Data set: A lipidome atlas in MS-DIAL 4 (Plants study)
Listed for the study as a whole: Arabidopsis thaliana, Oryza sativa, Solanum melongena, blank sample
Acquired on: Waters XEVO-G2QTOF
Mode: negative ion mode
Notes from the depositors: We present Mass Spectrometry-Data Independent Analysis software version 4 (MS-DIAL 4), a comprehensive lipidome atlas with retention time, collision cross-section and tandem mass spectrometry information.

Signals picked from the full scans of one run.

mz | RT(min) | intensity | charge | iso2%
219.8449 | 12.17 | 2.8e2 | - | -
691.4299 | 12.17 | 2.4e2 | - | -
159.9767 | 12.18 | 4.8e2 | - | -
148.0505 | 12.18 | 3.2e2 | - | -
130.9907 | 12.18 | 2.4e2 | - | -
673.4755 | 12.19 | 3.5e2 | - | -
377.2646 | 12.19 | 2.8e2 | - | -
696.4733 | 12.19 | 2.7e2 | - | -
693.4502 | 12.19 | 3.9e2 | - | -
669.4548 | 12.19 | 3.8e2 | - | -
231.9270 | 12.20 | 4.2e2 | - | -
136.0520 | 12.21 | 3.2e2 | - | -
197.8068 | 12.21 | 2.9e2 | - | -
694.4578 | 12.21 | 2.7e2 | - | -
160.8928 | 12.21 | 2.7e2 | - | -
485.2804 | 12.21 | 2.6e2 | - | -
134.0383 | 12.22 | 3.9e2 | - | -
245.9468 | 12.22 | 3.2e2 | - | -
125.0361 | 12.22 | 2.5e2 | - | -
187.9424 | 12.23 | 5.3e2 | - | -
139.0509 | 12.23 | 2.7e2 | - | -
320.7164 | 12.23 | 2.6e2 | - | -
219.8474 | 12.23 | 4.5e2 | - | -
696.4591 | 12.23 | 2.9e2 | - | -
195.8146 | 12.24 | 4.1e2 | - | -
111.0191 | 12.24 | 3.6e2 | - | -
377.2758 | 12.25 | 3.2e2 | - | -
672.4736 | 12.25 | 2.8e2 | - | -
162.0674 | 12.25 | 2.4e2 | - | -
122.0392 | 12.26 | 3.4e2 | - | -
187.9383 | 12.26 | 3.1e2 | - | -
144.8843 | 12.26 | 4.1e2 | - | -
159.9780 | 12.27 | 4.9e2 | - | -
127.0517 | 12.27 | 2.5e2 | - | -
187.9433 | 12.28 | 4.2e2 | - | -
144.8809 | 12.29 | 3.9e2 | - | -
320.7154 | 12.29 | 2.4e2 | - | -
671.4693 | 12.30 | 5.8e2 | - | -
197.8086 | 12.30 | 3.2e2 | - | -
101.9366 | 12.30 | 2.7e2 | - | -
144.9217 | 12.30 | 2.4e2 | - | -
150.0676 | 12.31 | 3.5e2 | - | -
134.0360 | 12.31 | 4.0e2 | - | -
123.0583 | 12.31 | 2.7e2 | - | -
159.8922 | 12.32 | 2.9e2 | - | -
231.9309 | 12.33 | 4.3e2 | - | -
101.9324 | 12.33 | 5.1e2 | - | -
187.9402 | 12.33 | 4.2e2 | - | -
136.0497 | 12.33 | 5.5e2 | - | -
106.0413 | 12.33 | 5.0e2 | - | -
320.7166 | 12.34 | 4.1e2 | - | -
113.0000 | 12.34 | 2.4e2 | - | -
146.9668 | 12.35 | 5.0e2 | - | -
257.8226 | 12.35 | 4.3e2 | - | -
245.9479 | 12.35 | 2.4e2 | - | -
697.4850 | 12.36 | 2.8e2 | - | -
160.8885 | 12.37 | 3.1e2 | - | -
127.0520 | 12.37 | 3.0e2 | - | -
159.9779 | 12.37 | 2.6e2 | - | -
148.0510 | 12.39 | 3.4e2 | - | -
187.9410 | 12.39 | 4.8e2 | - | -
221.8418 | 12.39 | 2.4e2 | - | -
696.4709 | 12.39 | 4.6e2 | - | -
120.0564 | 12.39 | 3.3e2 | - | -
112.9860 | 12.39 | 2.6e2 | - | -
693.4562 | 12.40 | 6.7e2 | - | -
197.8098 | 12.40 | 3.9e2 | - | -
231.9336 | 12.41 | 5.8e2 | - | -
255.8223 | 12.41 | 2.4e2 | - | -
130.9906 | 12.41 | 2.6e2 | - | -
124.0530 | 12.42 | 5.4e2 | - | -
142.8823 | 12.44 | 4.5e2 | - | -
106.0401 | 12.44 | 4.1e2 | - | -
245.9512 | 12.44 | 3.2e2 | - | -
694.4703 | 12.44 | 3.0e2 | - | -
130.0408 | 12.44 | 3.0e2 | - | -
144.9235 | 12.45 | 4.5e2 | - | -
112.9996 | 12.45 | 3.0e2 | - | -
130.9926 | 12.45 | 2.6e2 | - | -
219.8499 | 12.45 | 2.6e2 | - | -
144.8802 | 12.46 | 5.4e2 | - | -
159.9760 | 12.47 | 3.6e2 | - | -
148.0554 | 12.47 | 2.5e2 | - | -
697.4726 | 12.47 | 3.3e2 | - | -
110.0379 | 12.47 | 4.2e2 | - | -
695.4716 | 12.48 | 7.1e2 | - | -
127.0517 | 12.48 | 3.5e2 | - | -
195.8085 | 12.48 | 3.0e2 | - | -
162.8916 | 12.48 | 2.9e2 | - | -
671.4719 | 12.49 | 5.8e2 | - | -
125.0360 | 12.49 | 3.4e2 | - | -
158.8915 | 12.49 | 2.5e2 | - | -
159.8941 | 12.49 | 2.4e2 | - | -
106.0405 | 12.50 | 4.7e2 | - | -
159.9798 | 12.50 | 4.0e2 | - | -
693.4371 | 12.50 | 3.1e2 | - | -
255.8201 | 12.50 | 2.5e2 | - | -
219.8466 | 12.50 | 3.6e2 | - | -
148.0520 | 12.50 | 3.2e2 | - | -
123.0563 | 12.51 | 3.3e2 | - | -
134.0352 | 12.51 | 3.1e2 | - | -
102.9301 | 12.51 | 2.4e2 | - | -
136.0528 | 12.51 | 2.6e2 | - | -
236.8672 | 12.52 | 2.8e2 | - | -
137.0014 | 12.52 | 2.9e2 | - | -
122.0333 | 12.53 | 3.3e2 | - | -
697.4885 | 12.53 | 3.0e2 | - | -
137.0350 | 12.53 | 2.6e2 | - | -
671.4683 | 12.53 | 6.0e2 | - | -
150.0660 | 12.54 | 4.1e2 | - | -
693.4616 | 12.54 | 3.2e2 | - | -
257.8200 | 12.55 | 4.0e2 | - | -
124.0527 | 12.56 | 4.4e2 | - | -
102.9338 | 12.56 | 2.4e2 | - | -
320.7158 | 12.58 | 2.5e2 | - | -
672.4721 | 12.58 | 3.6e2 | - | -
671.4528 | 12.59 | 4.6e2 | - | -
377.2806 | 12.59 | 2.8e2 | - | -
694.4675 | 12.59 | 2.5e2 | - | -
123.0556 | 12.60 | 5.5e2 | - | -
134.0354 | 12.61 | 4.0e2 | - | -
221.8415 | 12.62 | 3.4e2 | - | -
245.9492 | 12.62 | 2.9e2 | - | -
357.8745 | 12.62 | 2.8e2 | - | -
226.9003 | 12.62 | 2.5e2 | - | -
195.8152 | 12.62 | 2.4e2 | - | -
243.9539 | 12.63 | 2.8e2 | - | -
137.0304 | 12.63 | 2.4e2 | - | -
124.0503 | 12.63 | 5.6e2 | - | -
670.4538 | 12.63 | 4.3e2 | - | -
187.9439 | 12.63 | 2.9e2 | - | -
224.8959 | 12.63 | 2.8e2 | - | -
137.0095 | 12.63 | 2.6e2 | - | -
696.4674 | 12.64 | 3.7e2 | - | -
110.0342 | 12.64 | 3.3e2 | - | -
119.9437 | 12.64 | 2.8e2 | - | -
123.0574 | 12.65 | 3.6e2 | - | -
243.9460 | 12.65 | 3.2e2 | - | -
142.8833 | 12.66 | 4.2e2 | - | -
124.0531 | 12.66 | 6.3e2 | - | -
669.4489 | 12.66 | 2.9e2 | - | -
130.9927 | 12.67 | 3.1e2 | - | -
136.0540 | 12.67 | 3.5e2 | - | -
144.9226 | 12.67 | 3.1e2 | - | -
112.9879 | 12.67 | 2.8e2 | - | -
148.0519 | 12.68 | 3.5e2 | - | -
257.8203 | 12.68 | 3.2e2 | - | -
144.8806 | 12.68 | 5.2e2 | - | -
146.9234 | 12.68 | 2.5e2 | - | -
693.4586 | 12.69 | 4.3e2 | - | -
134.0340 | 12.69 | 3.3e2 | - | -
112.9841 | 12.69 | 3.3e2 | - | -
123.0583 | 12.70 | 3.6e2 | - | -
110.0389 | 12.70 | 3.5e2 | - | -
136.0511 | 12.70 | 4.5e2 | - | -
119.9466 | 12.71 | 2.6e2 | - | -
219.8452 | 12.71 | 2.8e2 | - | -
231.9331 | 12.71 | 4.8e2 | - | -
322.7115 | 12.71 | 3.5e2 | - | -
937.5365 | 12.71 | 2.8e2 | - | -
121.0403 | 12.72 | 2.5e2 | - | -
125.0351 | 12.72 | 2.5e2 | - | -
130.0407 | 12.73 | 2.6e2 | - | -
110.0340 | 12.74 | 3.8e2 | - | -
672.4671 | 12.74 | 3.5e2 | - | -
159.9748 | 12.74 | 3.5e2 | - | -
257.8174 | 12.74 | 3.2e2 | - | -
359.8814 | 12.74 | 2.9e2 | - | -
102.9327 | 12.75 | 3.7e2 | - | -
669.4527 | 12.76 | 6.2e2 | - | -
694.4597 | 12.76 | 3.0e2 | - | -
124.0519 | 12.76 | 5.0e2 | - | -
159.9772 | 12.76 | 3.6e2 | - | -
249.9801 | 12.76 | 3.0e2 | - | -
136.0499 | 12.77 | 6.4e2 | - | -
146.9230 | 12.77 | 2.8e2 | - | -
101.9281 | 12.77 | 2.5e2 | - | -
693.4448 | 12.78 | 5.6e2 | - | -
101.9325 | 12.78 | 4.1e2 | - | -
142.8815 | 12.79 | 3.9e2 | - | -
257.8205 | 12.79 | 2.5e2 | - | -
107.0227 | 12.79 | 2.4e2 | - | -
130.9927 | 12.79 | 2.5e2 | - | -
219.8434 | 12.79 | 3.9e2 | - | -
127.0508 | 12.79 | 2.9e2 | - | -
190.8845 | 12.79 | 2.7e2 | - | -
112.9835 | 12.80 | 3.1e2 | - | -
159.9741 | 12.81 | 3.2e2 | - | -
136.0516 | 12.81 | 3.0e2 | - | -
182.8380 | 12.81 | 2.5e2 | - | -
255.8219 | 12.81 | 2.5e2 | - | -
245.9482 | 12.82 | 4.2e2 | - | -
159.9773 | 12.82 | 4.0e2 | - | -
134.0360 | 12.82 | 4.0e2 | - | -
137.0108 | 12.82 | 2.6e2 | - | -
187.9415 | 12.82 | 5.1e2 | - | -
137.0345 | 12.83 | 5.1e2 | - | -
219.8476 | 12.83 | 5.1e2 | - | -
231.9336 | 12.83 | 4.6e2 | - | -
320.7217 | 12.84 | 3.0e2 | - | -
182.8404 | 12.84 | 2.6e2 | - | -
699.4990 | 12.85 | 2.4e2 | - | -
144.9237 | 12.85 | 3.6e2 | - | -
102.9328 | 12.85 | 2.5e2 | - | -
672.4756 | 12.86 | 4.1e2 | - | -
110.0327 | 12.86 | 3.7e2 | - | -
226.8971 | 12.87 | 3.8e2 | - | -
187.9434 | 12.87 | 3.3e2 | - | -
107.0242 | 12.87 | 2.4e2 | - | -
243.8985 | 12.87 | 3.5e2 | - | -
693.4527 | 12.88 | 7.1e2 | - | -
221.8410 | 12.88 | 3.8e2 | - | -
693.4605 | 12.88 | 3.9e2 | - | -
672.4762 | 12.89 | 5.6e2 | - | -
694.4548 | 12.89 | 3.5e2 | - | -
124.0479 | 12.89 | 3.3e2 | - | -
159.9786 | 12.89 | 3.0e2 | - | -
670.4557 | 12.89 | 2.9e2 | - | -
691.4414 | 12.90 | 3.2e2 | - | -
696.4733 | 12.90 | 4.9e2 | - | -
142.8817 | 12.90 | 3.9e2 | - | -
162.8377 | 12.90 | 2.5e2 | - | -
144.8808 | 12.91 | 4.2e2 | - | -
697.4825 | 12.91 | 4.3e2 | - | -
148.0532 | 12.91 | 4.2e2 | - | -
144.8838 | 12.91 | 3.5e2 | - | -
694.4451 | 12.91 | 2.9e2 | - | -
123.0547 | 12.91 | 4.3e2 | - | -
322.7156 | 12.92 | 4.0e2 | - | -
136.0521 | 12.93 | 4.4e2 | - | -
110.0365 | 12.93 | 2.8e2 | - | -
106.0365 | 12.93 | 5.0e2 | - | -
112.9957 | 12.93 | 4.2e2 | - | -
120.0568 | 12.93 | 2.9e2 | - | -
399.9277 | 12.94 | 3.1e2 | - | -
304.9135 | 12.94 | 2.6e2 | - | -
137.0073 | 12.94 | 2.5e2 | - | -
693.4603 | 12.95 | 6.4e2 | - | -
144.9234 | 12.95 | 3.4e2 | - | -
112.9986 | 12.95 | 2.7e2 | - | -
219.8461 | 12.97 | 4.8e2 | - | -
304.9170 | 12.97 | 4.2e2 | - | -
101.9337 | 12.97 | 2.6e2 | - | -
187.9396 | 12.98 | 5.6e2 | - | -
145.9305 | 12.98 | 5.4e2 | - | -
263.8902 | 12.98 | 3.0e2 | - | -
162.8400 | 12.98 | 3.4e2 | - | -
123.0567 | 12.99 | 2.7e2 | - | -
672.4749 | 12.99 | 3.3e2 | - | -
693.4615 | 13.00 | 4.4e2 | - | -
144.8810 | 13.00 | 3.6e2 | - | -
136.0508 | 13.01 | 3.8e2 | - | -
256.9579 | 13.01 | 3.5e2 | - | -
226.9013 | 13.01 | 2.4e2 | - | -
819.5351 | 13.01 | 3.4e2 | - | -
164.9246 | 13.01 | 3.2e2 | - | -
261.8959 | 13.02 | 2.8e2 | - | -
221.8412 | 13.03 | 3.3e2 | - | -
693.4452 | 13.03 | 2.7e2 | - | -
188.9707 | 13.04 | 3.2e2 | - | -
106.0419 | 13.05 | 4.6e2 | - | -
145.9321 | 13.05 | 2.5e2 | - | -
146.9650 | 13.06 | 6.3e2 | - | -
146.9367 | 13.06 | 3.4e2 | - | -
107.0269 | 13.06 | 3.1e2 | - | -
130.9657 | 13.06 | 2.5e2 | - | -
158.9741 | 13.06 | 7.0e2 | - | -
304.9161 | 13.06 | 5.7e2 | - | -
187.8646 | 13.07 | 3.4e2 | - | -
189.8565 | 13.07 | 2.5e2 | - | -
106.0386 | 13.08 | 4.8e2 | - | -
144.8769 | 13.08 | 3.2e2 | - | -
695.4599 | 13.09 | 3.8e2 | - | -
134.0359 | 13.10 | 2.8e2 | - | -
146.9686 | 13.10 | 3.5e2 | - | -
322.7173 | 13.10 | 3.3e2 | - | -
229.8793 | 13.10 | 2.9e2 | - | -
697.4724 | 13.10 | 2.6e2 | - | -
318.7150 | 13.11 | 2.8e2 | - | -
210.9496 | 13.11 | 2.8e2 | - | -
124.0516 | 13.11 | 4.4e2 | - | -
671.4703 | 13.12 | 4.6e2 | - | -
158.9720 | 13.13 | 3.7e2 | - | -
123.0562 | 13.13 | 3.3e2 | - | -
187.8584 | 13.13 | 2.9e2 | - | -
162.8408 | 13.13 | 5.2e2 | - | -
110.0400 | 13.13 | 2.8e2 | - | -
142.8818 | 13.13 | 4.0e2 | - | -
226.9008 | 13.13 | 3.3e2 | - | -
182.8369 | 13.13 | 2.8e2 | - | -
125.0391 | 13.14 | 2.9e2 | - | -
669.4578 | 13.14 | 2.5e2 | - | -
322.7091 | 13.15 | 3.9e2 | - | -
249.9799 | 13.15 | 3.1e2 | - | -
255.8237 | 13.15 | 3.0e2 | - | -
148.0523 | 13.15 | 3.0e2 | - | -
127.0471 | 13.15 | 2.7e2 | - | -
257.8184 | 13.16 | 3.9e2 | - | -
249.9754 | 13.16 | 3.1e2 | - | -
256.9556 | 13.16 | 3.1e2 | - | -
671.4757 | 13.16 | 3.4e2 | - | -
144.8821 | 13.16 | 3.1e2 | - | -
162.8365 | 13.17 | 3.8e2 | - | -
324.7166 | 13.17 | 3.5e2 | - | -
190.9263 | 13.17 | 4.3e2 | - | -
106.0414 | 13.17 | 3.5e2 | - | -
819.5171 | 13.17 | 2.5e2 | - | -
224.8969 | 13.18 | 3.0e2 | - | -
221.8438 | 13.18 | 4.9e2 | - | -
182.8386 | 13.18 | 2.8e2 | - | -
124.0485 | 13.19 | 4.0e2 | - | -
229.8730 | 13.19 | 3.1e2 | - | -
110.0388 | 13.19 | 2.8e2 | - | -
206.9728 | 13.19 | 5.2e2 | - | -
146.9664 | 13.19 | 4.8e2 | - | -
136.0516 | 13.19 | 4.3e2 | - | -
190.9296 | 13.19 | 3.7e2 | - | -
178.9770 | 13.19 | 3.6e2 | - | -
261.8983 | 13.19 | 2.4e2 | - | -
187.8627 | 13.19 | 5.1e2 | - | -
110.0330 | 13.19 | 2.6e2 | - | -
672.4724 | 13.19 | 2.4e2 | - | -
322.7225 | 13.20 | 3.1e2 | - | -
671.4697 | 13.20 | 2.8e2 | - | -
174.9564 | 13.22 | 6.6e2 | - | -
219.8460 | 13.22 | 6.5e2 | - | -
221.8411 | 13.22 | 4.4e2 | - | -
210.9509 | 13.22 | 4.5e2 | - | -
256.9562 | 13.22 | 4.2e2 | - | -
106.0408 | 13.22 | 3.5e2 | - | -
107.0258 | 13.22 | 3.3e2 | - | -
146.9368 | 13.22 | 3.2e2 | - | -
215.8690 | 13.22 | 2.6e2 | - | -
189.8570 | 13.22 | 3.6e2 | - | -
164.8324 | 13.22 | 2.7e2 | - | -
124.0537 | 13.22 | 2.7e2 | - | -
320.7186 | 13.23 | 4.9e2 | - | -
261.8894 | 13.23 | 3.0e2 | - | -
229.8732 | 13.23 | 2.8e2 | - | -
322.7175 | 13.24 | 4.8e2 | - | -
168.8859 | 13.24 | 2.9e2 | - | -
110.0364 | 13.24 | 3.9e2 | - | -
257.8174 | 13.25 | 2.6e2 | - | -
180.8989 | 13.25 | 2.9e2 | - | -
123.0577 | 13.25 | 2.8e2 | - | -
170.8705 | 13.25 | 2.4e2 | - | -
671.4644 | 13.25 | 2.8e2 | - | -
132.8681 | 13.26 | 3.0e2 | - | -
134.0355 | 13.26 | 2.4e2 | - | -
178.9743 | 13.27 | 3.1e2 | - | -
695.4545 | 13.27 | 2.7e2 | - | -
219.8443 | 13.28 | 5.4e2 | 1 | -
187.8602 | 13.28 | 6.2e2 | - | -
187.9426 | 13.28 | 4.2e2 | - | -
180.9246 | 13.29 | 4.1e2 | - | -
261.8908 | 13.29 | 2.4e2 | - | -
144.8825 | 13.29 | 3.3e2 | - | -
341.0496 | 13.29 | 3.2e2 | - | -
142.8785 | 13.30 | 2.6e2 | - | -
205.8380 | 13.30 | 2.4e2 | - | -
146.9666 | 13.31 | 4.4e2 | - | -
137.0117 | 13.31 | 2.5e2 | - | -
221.8409 | 13.32 | 4.9e2 | - | -
182.9190 | 13.32 | 3.6e2 | - | -
144.8799 | 13.32 | 2.7e2 | - | -
322.7180 | 13.32 | 3.7e2 | - | -
219.8463 | 13.33 | 6.8e2 | - | -
124.0538 | 13.34 | 3.9e2 | - | -
187.8633 | 13.35 | 5.9e2 | - | -
162.8380 | 13.35 | 5.8e2 | - | -
178.9799 | 13.35 | 5.7e2 | - | -
132.8640 | 13.35 | 3.0e2 | - | -
106.0407 | 13.35 | 3.5e2 | - | -
190.9258 | 13.35 | 3.8e2 | - | -
144.8824 | 13.36 | 3.7e2 | - | -
257.8207 | 13.36 | 3.0e2 | - | -
214.8809 | 13.36 | 2.5e2 | - | -
189.8588 | 13.36 | 3.6e2 | - | -
110.0384 | 13.36 | 2.7e2 | - | -
221.8449 | 13.37 | 4.6e2 | - | -
695.4702 | 13.37 | 3.5e2 | - | -
145.9324 | 13.37 | 3.3e2 | - | -
146.9421 | 13.37 | 3.1e2 | - | -
256.9560 | 13.38 | 5.9e2 | - | -
219.8420 | 13.38 | 4.6e2 | - | -
341.0484 | 13.38 | 4.4e2 | - | -
144.8784 | 13.38 | 2.9e2 | - | -
229.8742 | 13.39 | 3.6e2 | - | -
256.9587 | 13.39 | 5.1e2 | - | -
320.7143 | 13.39 | 3.4e2 | - | -
298.9993 | 13.40 | 3.9e2 | - | -
146.9373 | 13.40 | 3.5e2 | - | -
146.9666 | 13.40 | 3.5e2 | - | -
187.8668 | 13.41 | 5.2e2 | - | -
180.9241 | 13.41 | 3.9e2 | - | -
144.8820 | 13.41 | 3.7e2 | - | -
187.9401 | 13.41 | 3.1e2 | - | -
187.8607 | 13.42 | 6.7e2 | - | -
178.9772 | 13.42 | 6.1e2 | - | -
206.9756 | 13.42 | 5.7e2 | - | -
